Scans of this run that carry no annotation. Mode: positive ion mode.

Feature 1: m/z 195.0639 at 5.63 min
69.0021(3.4)
83.0211(7.2)
98.0235(3.4)
109.0050(5.3)
110.0359(32.2)
111.0348(2.2)
123.0098(21.7)
138.0354(100.0)
139.0400(5.6)
195.0633(31.3)

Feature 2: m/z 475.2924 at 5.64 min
104.9561(3.3)
147.0873(3.3)
251.0289(100.0)
252.0326(13.9)
269.0383(4.0)
307.0951(81.1)
308.0987(22.8)
363.1613(60.7)
364.1644(13.4)
419.2278(3.2)

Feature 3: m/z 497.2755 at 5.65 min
104.9556(16.6)
166.9850(3.0)
172.9510(2.6)
186.9698(10.6)
254.9623(4.7)
309.1142(3.3)
385.1460(3.9)
441.2097(42.8)
442.2128(13.3)
497.2759(100.0)

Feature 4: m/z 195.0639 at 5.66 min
70.0218(2.5)
83.0205(11.3)
98.0231(2.8)
109.0037(4.1)
110.0360(31.4)
123.0098(15.9)
138.0353(100.0)
139.0381(4.2)
154.0452(2.6)
195.0639(25.6)

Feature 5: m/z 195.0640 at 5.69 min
69.0015(2.8)
83.0203(10.1)
109.0054(5.8)
110.0363(19.7)
123.0100(15.8)
124.0779(1.8)
138.0353(100.0)
139.0376(4.4)
154.0445(2.1)
195.0634(29.4)

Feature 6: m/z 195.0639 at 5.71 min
83.0199(8.7)
98.0224(3.2)
109.0052(4.0)
110.0363(27.6)
111.0184(2.5)
123.0089(15.5)
138.0352(100.0)
139.0386(3.0)
154.0413(3.0)
195.0640(27.4)

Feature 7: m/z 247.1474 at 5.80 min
98.0253(7.2)
103.0174(5.4)
124.0543(100.0)
125.0545(6.5)
137.0384(5.4)
148.0563(20.5)
154.0449(14.6)
165.0866(6.1)

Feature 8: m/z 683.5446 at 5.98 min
128.9196(8.3)
186.9686(8.4)
188.9434(7.8)
214.9490(5.9)
228.9633(22.8)
352.9663(5.6)
353.2551(100.0)
354.2562(19.2)
519.2551(32.6)
520.2573(8.2)

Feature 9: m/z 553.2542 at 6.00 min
104.9555(5.2)
175.0122(4.2)
184.8628(8.2)
186.9699(6.9)
222.9429(4.5)
228.9655(10.2)
244.1088(3.6)
419.1761(8.9)
550.6241(6.5)
553.2527(100.0)

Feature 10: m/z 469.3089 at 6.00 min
104.9561(24.0)
128.9196(6.1)
166.9808(6.2)
172.9534(11.5)
184.8635(5.4)
186.9738(5.1)
222.9455(6.0)
469.3076(100.0)

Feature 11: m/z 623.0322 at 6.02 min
331.9406(14.4)
393.9608(23.5)
413.9684(13.0)
415.9654(15.4)
455.9822(19.1)
475.9885(20.7)
477.9844(36.5)
540.0038(100.0)
558.0153(35.1)
623.0316(81.6)

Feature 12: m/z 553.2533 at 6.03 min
64.9333(6.9)
104.9573(5.3)
184.8669(4.6)
186.9681(9.5)
195.0645(7.7)
228.9630(17.9)
419.1742(4.6)
553.2530(100.0)

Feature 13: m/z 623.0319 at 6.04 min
331.9428(16.3)
393.9627(24.0)
413.9686(17.0)
415.9658(15.6)
455.9813(25.1)
475.9874(23.8)
477.9853(42.7)
540.0029(100.0)
558.0135(36.3)
623.0313(87.3)

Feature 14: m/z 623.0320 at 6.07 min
331.9407(11.0)
393.9621(26.6)
413.9688(14.0)
415.9650(17.7)
455.9815(20.6)
475.9899(22.1)
477.9849(38.4)
540.0038(100.0)
558.0142(31.2)
623.0319(76.7)

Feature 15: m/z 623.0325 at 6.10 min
331.9403(14.0)
393.9626(27.4)
413.9707(15.9)
415.9658(13.6)
455.9817(21.4)
475.9869(21.2)
477.9844(37.2)
540.0037(100.0)
558.0134(30.5)
623.0312(80.3)

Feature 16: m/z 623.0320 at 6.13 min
351.9467(10.1)
393.9621(21.1)
413.9689(12.8)
415.9660(14.2)
455.9821(17.0)
475.9892(19.6)
477.9836(40.2)
540.0034(100.0)
558.0150(35.7)
623.0323(82.9)

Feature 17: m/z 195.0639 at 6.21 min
83.0201(5.0)
98.0234(3.3)
109.0037(4.8)
110.0358(21.7)
111.0209(3.1)
123.0097(13.7)
138.0352(100.0)
139.0361(3.4)
154.0409(2.4)
195.0646(22.7)

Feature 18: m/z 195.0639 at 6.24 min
81.0045(2.5)
83.0217(7.0)
98.0223(5.0)
109.0058(2.5)
110.0361(23.7)
111.0399(3.3)
123.0106(14.6)
138.0356(100.0)
139.0388(5.9)
195.0636(30.0)

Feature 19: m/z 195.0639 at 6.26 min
83.0209(4.5)
97.0012(2.3)
98.0242(2.1)
109.0038(1.9)
110.0363(23.1)
123.0097(21.4)
124.0796(2.0)
138.0357(100.0)
154.0466(3.3)
195.0644(32.6)

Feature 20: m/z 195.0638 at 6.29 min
83.0201(8.2)
98.0232(3.7)
109.0033(5.3)
110.0363(24.9)
123.0092(16.9)
124.0791(3.2)
138.0355(100.0)
139.0368(7.7)
154.0435(3.8)
195.0641(25.6)

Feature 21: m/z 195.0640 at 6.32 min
83.0211(5.5)
98.0227(1.5)
109.0037(3.6)
110.0358(24.4)
123.0104(17.0)
124.0806(2.9)
138.0352(100.0)
139.0359(4.6)
154.0423(2.7)
195.0636(25.4)

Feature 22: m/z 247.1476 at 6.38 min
80.9064(8.2)
83.0199(7.0)
104.9573(4.6)
107.0224(4.7)
124.0544(100.0)
148.0580(22.8)
149.0627(5.3)
165.0867(10.4)
184.8643(5.2)

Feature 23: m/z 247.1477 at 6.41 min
80.9082(6.9)
107.0242(12.2)
120.0469(11.0)
124.0544(100.0)
125.0541(4.5)
148.0597(13.3)
154.0422(11.4)
165.0889(11.3)
184.8644(8.0)

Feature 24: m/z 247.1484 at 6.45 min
80.9078(4.8)
107.0263(6.0)
120.0466(14.0)
124.0540(100.0)
125.0549(6.3)
148.0570(22.2)
154.0421(6.4)
165.0855(8.2)
184.8639(5.7)
189.0883(5.9)

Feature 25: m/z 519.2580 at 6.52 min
104.9559(4.8)
110.0249(2.7)
123.0833(13.3)
184.8619(9.1)
186.9685(5.4)
444.3759(8.2)
445.3781(2.4)
447.3977(2.6)
517.4683(6.9)
519.2572(100.0)

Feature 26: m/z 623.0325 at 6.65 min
393.9626(19.7)
413.9682(17.6)
415.9655(12.2)
455.9813(18.7)
475.9909(20.6)
477.9842(36.9)
540.0050(100.0)
541.0058(12.9)
558.0120(29.7)
623.0320(84.0)

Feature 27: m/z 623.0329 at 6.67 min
331.9419(10.8)
393.9627(27.1)
413.9680(15.2)
415.9658(16.0)
455.9807(18.6)
475.9902(23.7)
477.9856(40.1)
540.0035(100.0)
558.0171(36.2)
623.0314(84.6)

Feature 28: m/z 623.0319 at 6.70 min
331.9435(11.0)
393.9619(32.1)
413.9688(16.4)
415.9651(17.6)
455.9818(18.0)
475.9887(20.6)
477.9862(35.3)
540.0032(100.0)
558.0141(31.8)
623.0298(82.6)

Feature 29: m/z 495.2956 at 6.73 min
104.9574(6.4)
184.8633(11.3)
266.8737(2.6)
329.2320(2.3)
413.2592(3.5)
415.2709(4.2)
416.2734(2.4)
441.2159(2.0)
495.2963(100.0)

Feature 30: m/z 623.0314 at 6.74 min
351.9495(11.9)
393.9615(27.0)
413.9699(14.1)
415.9652(14.1)
455.9851(24.2)
475.9896(22.5)
477.9847(35.1)
540.0039(100.0)
558.0136(38.8)
623.0311(77.3)

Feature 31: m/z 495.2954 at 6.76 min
104.9576(9.4)
128.9201(4.3)
184.8639(20.9)
261.2169(3.3)
415.2703(3.2)
416.2779(3.8)
495.2960(100.0)

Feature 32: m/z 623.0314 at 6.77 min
331.9427(14.9)
393.9618(23.3)
413.9686(15.7)
415.9620(13.1)
455.9822(20.3)
475.9894(20.8)
477.9821(31.7)
540.0041(100.0)
558.0139(36.9)
623.0311(70.5)

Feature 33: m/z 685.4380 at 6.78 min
104.9569(1.3)
184.8622(1.1)
186.9715(0.7)
228.9640(1.9)
266.8745(1.2)
346.7796(1.0)
421.1326(1.1)
519.2576(5.6)
520.2583(3.0)
685.4365(100.0)

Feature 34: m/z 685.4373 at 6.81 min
184.8642(2.2)
186.9711(1.3)
228.9622(0.8)
266.8742(1.0)
268.9798(0.9)
346.7783(1.0)
421.1263(1.1)
519.2563(6.6)
520.2631(1.4)
685.4383(100.0)

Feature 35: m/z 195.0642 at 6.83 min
70.0232(2.3)
83.0216(4.8)
98.0225(4.0)
109.0046(1.8)
110.0363(23.3)
123.0094(15.0)
124.0807(1.8)
138.0354(100.0)
139.0401(3.0)
195.0644(27.1)

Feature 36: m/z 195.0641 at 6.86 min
69.0021(4.2)
70.0224(1.6)
83.0200(9.1)
109.0055(3.7)
110.0362(16.9)
123.0103(11.2)
138.0353(100.0)
139.0332(2.2)
154.0469(2.1)
195.0632(27.0)

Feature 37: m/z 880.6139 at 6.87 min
99.0421(4.1)
175.1015(3.5)
184.8684(3.1)
186.0998(4.3)
366.8348(3.0)
380.2375(4.4)
389.2382(3.4)
409.2554(3.7)
554.3719(4.0)
880.6112(100.0)

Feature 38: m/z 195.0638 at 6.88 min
69.0013(4.2)
83.0197(5.7)
109.0027(3.4)
110.0360(21.4)
111.0210(2.3)
123.0086(15.9)
124.0775(2.7)
138.0355(100.0)
139.0390(1.7)
195.0629(22.9)

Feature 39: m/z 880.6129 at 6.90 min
273.1673(4.8)
438.2817(5.8)
446.7039(3.4)
467.3106(4.0)
467.7996(3.7)
474.2991(4.2)
496.3224(3.6)
612.4086(4.7)
878.3553(5.4)
880.6135(100.0)

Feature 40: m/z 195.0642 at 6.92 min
69.0009(1.9)
83.0201(12.7)
110.0362(26.1)
111.0204(1.8)
123.0089(21.5)
138.0354(100.0)
139.0385(4.8)
154.0436(2.4)
195.0641(24.3)

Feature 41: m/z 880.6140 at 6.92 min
99.0440(5.5)
186.0976(3.9)
228.9612(3.8)
244.1445(3.8)
447.2878(6.2)
554.3720(5.5)
612.3998(3.7)
815.8165(3.4)
853.5765(3.6)
880.6125(100.0)

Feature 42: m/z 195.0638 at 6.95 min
83.0201(7.0)
98.0216(3.0)
109.0038(3.8)
110.0366(27.2)
111.0383(2.4)
123.0117(10.5)
138.0351(100.0)
139.0364(2.2)
195.0638(30.9)

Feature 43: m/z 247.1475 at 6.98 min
80.9066(5.1)
83.0209(5.6)
104.9562(3.6)
107.0252(6.7)
124.0543(100.0)
125.0564(3.9)
148.0578(27.5)
165.0872(9.1)
184.8637(17.0)

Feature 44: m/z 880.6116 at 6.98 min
117.0576(3.5)
157.0737(4.0)
215.1210(4.0)
284.8040(4.4)
371.2298(3.7)
455.2934(3.4)
467.2999(4.2)
685.4319(3.8)
878.1001(4.4)
880.6141(100.0)

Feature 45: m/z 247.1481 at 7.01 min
83.0198(6.4)
86.0585(5.4)
107.0242(17.6)
124.0538(100.0)
125.0558(5.9)
148.0582(20.9)
165.0867(10.0)
166.9835(4.2)
184.8634(9.2)
189.0859(6.5)

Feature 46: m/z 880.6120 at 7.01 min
157.0943(3.4)
217.0496(6.3)
228.9656(4.9)
409.7602(3.2)
525.3685(3.2)
554.8673(3.3)
680.4680(2.4)
877.8406(3.4)
878.5931(2.7)
880.6141(100.0)

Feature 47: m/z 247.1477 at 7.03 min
83.0225(5.2)
107.0248(9.1)
120.0484(3.9)
124.0539(100.0)
125.0578(8.9)
148.0589(16.3)
165.0843(5.6)
166.9833(4.6)
184.8626(16.1)
189.0878(3.4)

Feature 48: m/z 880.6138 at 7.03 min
184.8644(3.4)
186.9708(3.8)
409.2593(3.2)
447.2876(2.9)
496.8227(3.8)
554.8766(3.3)
583.4064(3.2)
583.8880(2.8)
841.3253(2.9)
880.6123(100.0)

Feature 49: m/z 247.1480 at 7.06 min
80.9080(6.5)
83.0201(6.1)
107.0254(11.3)
120.0491(4.2)
124.0539(100.0)
125.0555(6.4)
148.0576(29.2)
149.0563(3.5)
165.0840(8.2)
184.8636(6.5)

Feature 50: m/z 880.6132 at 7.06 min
157.0720(3.4)
175.1068(4.1)
184.8661(3.9)
525.3434(5.0)
641.4471(4.7)
685.4382(4.6)
737.5042(4.0)
795.5482(3.9)
869.1003(6.1)
880.6119(100.0)

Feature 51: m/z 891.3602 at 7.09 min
186.9709(0.8)
228.9615(0.8)
284.7961(1.1)
415.1346(5.0)
416.1422(1.2)
499.1898(0.9)
869.8544(0.9)
889.3533(0.8)
889.6064(1.1)
891.3601(100.0)

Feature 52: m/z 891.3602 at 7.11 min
228.9632(0.7)
415.1365(5.2)
416.1374(1.2)
499.1956(1.6)
891.3604(100.0)

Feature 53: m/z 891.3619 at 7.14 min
415.1363(6.4)
416.1388(0.9)
499.1956(1.5)
891.3606(100.0)

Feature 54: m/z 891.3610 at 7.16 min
415.1366(5.6)
416.1382(1.7)
499.2022(0.7)
891.3614(100.0)

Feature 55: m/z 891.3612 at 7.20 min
104.9555(0.9)
186.9765(1.0)
228.9605(1.7)
266.8757(1.3)
415.1351(4.5)
416.1381(1.9)
499.1996(1.2)
889.0957(1.1)
889.6151(1.5)
891.3605(100.0)

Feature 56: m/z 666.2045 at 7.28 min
184.8644(22.6)
254.9639(17.1)
268.9848(13.3)
284.7969(10.4)
495.2632(13.4)
519.2592(65.4)
520.2562(19.1)
551.3205(17.3)
587.5442(20.8)
666.2020(100.0)

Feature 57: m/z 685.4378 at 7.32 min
104.9556(1.0)
184.8666(1.2)
186.9716(1.4)
266.8752(0.6)
519.2588(4.4)
520.2630(1.2)
683.4273(0.6)
685.4373(100.0)

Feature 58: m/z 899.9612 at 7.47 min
228.9628(5.8)
268.9785(5.8)
854.8454(8.8)
880.2792(33.4)
880.6161(19.0)
880.9475(23.5)
881.2840(12.5)
884.1157(8.5)
884.3818(7.0)
899.9586(100.0)

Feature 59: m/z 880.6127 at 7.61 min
186.0987(7.6)
186.9766(6.8)
268.9836(7.0)
433.0682(9.3)
541.1167(19.5)
542.1273(6.8)
543.1134(10.7)
840.3431(7.0)
869.5975(9.2)
880.6163(100.0)

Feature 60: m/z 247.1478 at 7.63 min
107.0250(10.2)
124.0536(100.0)
125.0559(13.2)
148.0573(22.9)
165.0866(6.7)
166.9828(3.9)
184.8640(11.9)

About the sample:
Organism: Paenibacillus
Mass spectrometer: impact HD
Material: bacterial culture extract
Time: 96 h
Medium: Nutrient Broth
Dataset: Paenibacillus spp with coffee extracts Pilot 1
